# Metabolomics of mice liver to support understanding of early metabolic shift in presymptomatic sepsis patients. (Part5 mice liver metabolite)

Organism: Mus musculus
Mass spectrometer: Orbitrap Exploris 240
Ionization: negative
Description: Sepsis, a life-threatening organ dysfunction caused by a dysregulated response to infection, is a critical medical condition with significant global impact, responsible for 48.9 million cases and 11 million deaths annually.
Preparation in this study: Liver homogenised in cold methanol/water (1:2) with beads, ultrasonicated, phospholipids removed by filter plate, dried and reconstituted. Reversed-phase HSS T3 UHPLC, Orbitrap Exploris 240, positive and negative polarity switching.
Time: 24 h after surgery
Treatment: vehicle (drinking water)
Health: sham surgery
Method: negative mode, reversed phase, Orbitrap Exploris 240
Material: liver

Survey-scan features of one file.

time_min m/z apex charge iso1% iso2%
6.81 316.167 1.1e6 1 18 -
6.84 186.114 8.5e5 1 9 -
6.84 314.209 4.2e5 1 18 -
6.85 277.156 7.7e6 1 16 2
6.85 555.319 1.5e6 1 33 6
6.85 422.078 1.2e6 1 17 3
6.85 412.050 4.5e5 1 19 35
6.89 357.214 3.0e6 1 18 -
6.89 471.208 5.5e5 1 19 -
6.90 314.209 4.2e5 - - -
6.90 289.141 4.0e5 1 15 -
6.91 311.140 1.8e6 1 18 -
6.91 454.267 5.9e5 1 24 -
6.92 316.167 1.2e6 1 17 -
6.94 340.224 7.9e5 1 20 -
6.95 397.246 1.2e6 1 20 -
6.95 358.198 3.9e5 1 18 53
6.96 202.108 6.0e5 - - -
6.97 527.270 5.8e5 1 24 -
6.97 459.283 4.3e5 1 21 -
6.97 449.254 3.5e5 1 22 30
6.98 348.193 5.0e5 1 18 -
6.98 344.219 4.0e5 1 16 -
7.00 342.240 2.4e6 1 18 2
7.00 171.066 5.9e5 1 10 -
7.00 456.233 5.4e5 1 18 -
7.01 173.082 7.2e5 1 9 -
7.03 68.996 1.6e6 - - -
7.08 374.212 1.7e6 1 19 -
7.08 488.205 7.3e5 1 19 4
7.08 89.024 4.3e5 - - -
7.09 609.235 1.5e6 1 31 8
7.09 645.212 9.2e5 1 34 38
7.09 723.228 7.2e5 1 36 -
7.09 672.231 6.0e5 1 32 -
7.09 655.241 5.3e5 1 34 -
7.11 656.295 2.1e6 1 32 8
7.11 578.279 1.6e6 1 26 34
7.11 605.298 1.2e6 1 29 10
7.11 542.303 1.2e6 1 28 5
7.11 588.308 1.2e6 1 33 -
7.11 601.285 7.3e5 1 30 -
7.15 372.214 6.5e5 - - -
7.17 470.249 1.4e6 1 22 4
7.17 392.232 4.2e5 - - -
7.17 626.339 4.2e5 1 29 -
7.17 419.251 3.5e5 - - -
7.18 356.255 3.7e6 1 19 3
7.18 239.093 4.7e5 1 16 -
7.20 68.996 1.5e6 - - -
7.23 298.943 2.8e6 1 5 4
7.23 138.020 9.0e5 1 7 -
7.26 611.414 3.4e5 1 32 -
7.29 187.098 4.0e6 1 10 1
7.29 223.028 6.0e5 - - -
7.32 171.103 1.1e6 1 9 -
7.38 344.219 1.4e6 1 17 3
7.38 465.182 1.1e6 1 27 -
7.38 298.214 8.0e5 1 17 -
7.38 412.207 7.9e5 1 19 -
7.38 361.209 6.4e5 1 13 -
7.38 511.187 5.3e5 1 25 -
7.38 253.192 5.1e5 1 14 -
7.38 501.159 4.7e5 1 26 38
7.38 579.175 4.6e5 1 27 -
7.38 334.191 4.5e5 1 14 33
7.38 528.178 3.8e5 1 21 -
7.39 236.096 3.7e5 1 10 -
7.40 625.430 1.8e6 1 37 7
7.40 671.436 1.3e6 1 36 9
7.40 223.028 5.6e5 - - -
7.40 661.407 4.6e5 1 36 37
7.40 739.423 4.5e5 1 38 9
7.40 688.426 3.7e5 1 31 -
7.41 287.198 4.0e5 1 16 -
7.42 531.286 8.3e5 1 26 -
7.42 485.281 5.6e5 1 24 -
7.42 599.274 5.3e5 1 29 -
7.42 521.257 3.9e5 1 27 31
7.43 309.102 4.0e5 1 14 -
7.50 201.113 4.1e5 1 13 -
7.61 309.101 3.5e5 1 17 -
7.67 299.198 4.8e5 1 16 -
7.68 215.129 4.9e5 - - -
7.72 242.176 2.9e6 1 14 -
7.72 297.047 8.3e5 - - -
7.73 413.975 7.0e5 1 30 17
7.74 112.986 3.7e6 - - -
7.78 100.934 1.5e6 - - -
7.80 102.949 3.5e5 - - -
7.82 383.982 3.9e6 1 21 10
7.82 373.953 1.2e6 1 19 39
7.91 488.238 3.7e5 1 28 -
7.96 293.176 7.6e5 1 16 -
8.01 207.139 7.6e5 1 17 -
8.11 394.890 4.5e5 - - -
8.15 326.903 4.1e5 - - -
8.18 125.873 1.1e6 - - -
8.27 458.001 1.9e6 1 31 16
8.27 447.972 6.4e5 1 29 48
